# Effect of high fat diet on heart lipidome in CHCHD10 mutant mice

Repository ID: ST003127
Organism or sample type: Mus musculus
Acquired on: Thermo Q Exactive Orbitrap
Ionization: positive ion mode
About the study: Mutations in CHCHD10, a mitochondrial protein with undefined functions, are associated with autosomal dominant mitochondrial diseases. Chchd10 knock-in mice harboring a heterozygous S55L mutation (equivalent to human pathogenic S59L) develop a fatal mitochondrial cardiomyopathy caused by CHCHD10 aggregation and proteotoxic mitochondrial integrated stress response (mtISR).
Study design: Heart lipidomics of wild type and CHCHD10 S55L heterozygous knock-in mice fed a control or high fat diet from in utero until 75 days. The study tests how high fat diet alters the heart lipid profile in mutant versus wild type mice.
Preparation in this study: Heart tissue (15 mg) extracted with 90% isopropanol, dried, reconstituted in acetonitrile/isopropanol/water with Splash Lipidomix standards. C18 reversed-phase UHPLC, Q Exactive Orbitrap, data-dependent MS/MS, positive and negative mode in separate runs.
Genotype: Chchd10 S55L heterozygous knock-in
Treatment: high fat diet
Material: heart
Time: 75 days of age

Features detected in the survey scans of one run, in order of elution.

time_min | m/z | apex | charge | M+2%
0.05 | 281.1970 | 3.0e6 | - | -
0.11 | 904.8312 | 1.4e6 | - | -
0.11 | 902.8165 | 1.2e6 | 1 | -
0.11 | 416.3732 | 9.0e5 | 1 | -
0.11 | 876.8006 | 6.7e5 | 1 | -
0.11 | 878.8156 | 6.0e5 | - | -
0.11 | 929.8357 | 5.5e5 | - | -
0.11 | 900.8009 | 5.0e5 | 1 | -
0.11 | 836.5434 | 4.3e5 | - | -
0.11 | 874.7857 | 3.5e5 | - | -
1.79 | 630.0705 | 5.1e5 | 1 | -
1.81 | 608.0883 | 8.4e5 | 1 | 22
1.81 | 892.2891 | 3.8e5 | - | -
1.83 | 786.1634 | 1.6e6 | 1 | 8
1.83 | 588.1097 | 1.4e6 | 1 | 6
1.83 | 487.1157 | 1.3e6 | 1 | -
1.83 | 276.1913 | 9.7e5 | - | -
1.83 | 807.4349 | 8.0e5 | 1 | 6
1.85 | 349.0538 | 4.9e6 | 1 | -
1.85 | 399.1439 | 3.2e6 | - | -
1.85 | 305.0467 | 2.7e6 | 1 | -
1.85 | 489.1139 | 2.3e6 | 1 | -
1.85 | 301.1518 | 1.6e6 | 1 | -
1.85 | 343.2335 | 1.6e6 | 1 | -
1.85 | 369.2490 | 1.0e6 | 1 | -
1.85 | 696.1160 | 8.3e5 | - | -
1.85 | 364.0645 | 6.6e5 | - | -
1.85 | 338.1817 | 5.5e5 | - | -
1.85 | 338.0299 | 5.2e5 | - | -
1.85 | 584.2051 | 4.9e5 | - | -
1.85 | 385.1281 | 4.4e5 | - | -
1.85 | 425.1150 | 3.7e5 | - | -
1.85 | 380.1116 | 3.0e5 | - | -
1.85 | 484.2759 | 3.0e5 | 1 | -
1.85 | 613.1589 | 2.7e5 | - | -
1.87 | 308.0905 | 2.4e6 | - | -
1.87 | 369.2127 | 7.5e5 | - | -
1.87 | 268.1626 | 6.4e5 | - | -
1.87 | 282.1191 | 3.8e5 | - | -
1.89 | 262.1280 | 1.7e6 | - | -
1.89 | 371.0357 | 1.7e6 | 1 | -
1.89 | 300.0837 | 4.9e5 | - | -
1.89 | 393.0174 | 3.5e5 | - | -
1.89 | 327.0285 | 3.4e5 | - | -
1.91 | 265.1113 | 2.2e6 | 1 | -
1.91 | 449.1165 | 1.7e6 | - | -
1.91 | 433.1427 | 9.2e5 | - | -
1.91 | 286.1046 | 8.6e5 | - | -
1.91 | 408.9916 | 8.2e5 | - | -
1.91 | 370.0517 | 6.3e5 | - | -
1.91 | 368.0283 | 3.5e5 | - | -
1.91 | 408.0075 | 3.3e5 | - | -
1.91 | 423.9816 | 2.9e5 | - | -
1.91 | 332.1631 | 2.8e5 | - | -
1.93 | 265.2116 | 8.5e5 | - | -
1.93 | 443.0619 | 8.2e5 | - | -
1.93 | 459.0360 | 8.2e5 | - | -
1.93 | 386.0255 | 7.7e5 | - | -
1.93 | 323.2171 | 7.4e5 | - | -
1.93 | 274.8727 | 7.4e5 | - | -
1.93 | 454.1529 | 6.2e5 | - | -
1.93 | 424.9654 | 6.2e5 | - | -
1.93 | 258.8989 | 5.8e5 | - | -
1.93 | 307.2223 | 5.2e5 | - | -
1.93 | 345.0655 | 5.1e5 | - | -
1.93 | 307.1095 | 4.8e5 | - | -
1.93 | 397.0589 | 4.5e5 | - | -
1.93 | 361.0390 | 4.4e5 | - | -
1.93 | 264.8440 | 4.3e5 | - | -
1.93 | 290.8467 | 3.5e5 | - | -
1.93 | 401.1135 | 3.2e5 | - | -
1.93 | 275.9755 | 2.9e5 | - | -
1.93 | 411.1609 | 2.9e5 | - | -
1.93 | 365.1049 | 2.8e5 | - | -
1.95 | 267.1101 | 2.9e6 | 1 | -
1.95 | 332.2538 | 2.4e6 | 1 | -
1.95 | 387.0096 | 2.0e6 | 1 | 8
1.95 | 448.0980 | 1.3e6 | - | -
1.95 | 416.1968 | 1.2e6 | - | -
1.95 | 422.8620 | 9.5e5 | - | -
1.95 | 339.0108 | 9.1e5 | - | -
1.95 | 323.0836 | 8.9e5 | - | -
1.95 | 369.9843 | 8.9e5 | - | -
1.95 | 285.8946 | 8.3e5 | - | -
1.95 | 269.9206 | 8.3e5 | - | -
1.95 | 346.0464 | 7.8e5 | - | -
1.95 | 365.2277 | 7.7e5 | - | -
1.95 | 406.8883 | 7.2e5 | - | -
1.95 | 353.8819 | 7.0e5 | - | -
1.95 | 392.9494 | 6.8e5 | - | -
1.95 | 337.9078 | 6.3e5 | - | -
1.95 | 408.9235 | 6.1e5 | - | -
1.95 | 296.0196 | 6.0e5 | - | -
1.95 | 370.9684 | 5.9e5 | - | -
1.95 | 316.9820 | 5.7e5 | - | -
1.95 | 390.2589 | 5.6e5 | - | -
1.95 | 330.0723 | 5.4e5 | - | -
1.95 | 354.0104 | 5.4e5 | - | -
1.95 | 343.8531 | 5.4e5 | - | -
1.95 | 412.9431 | 5.3e5 | - | -
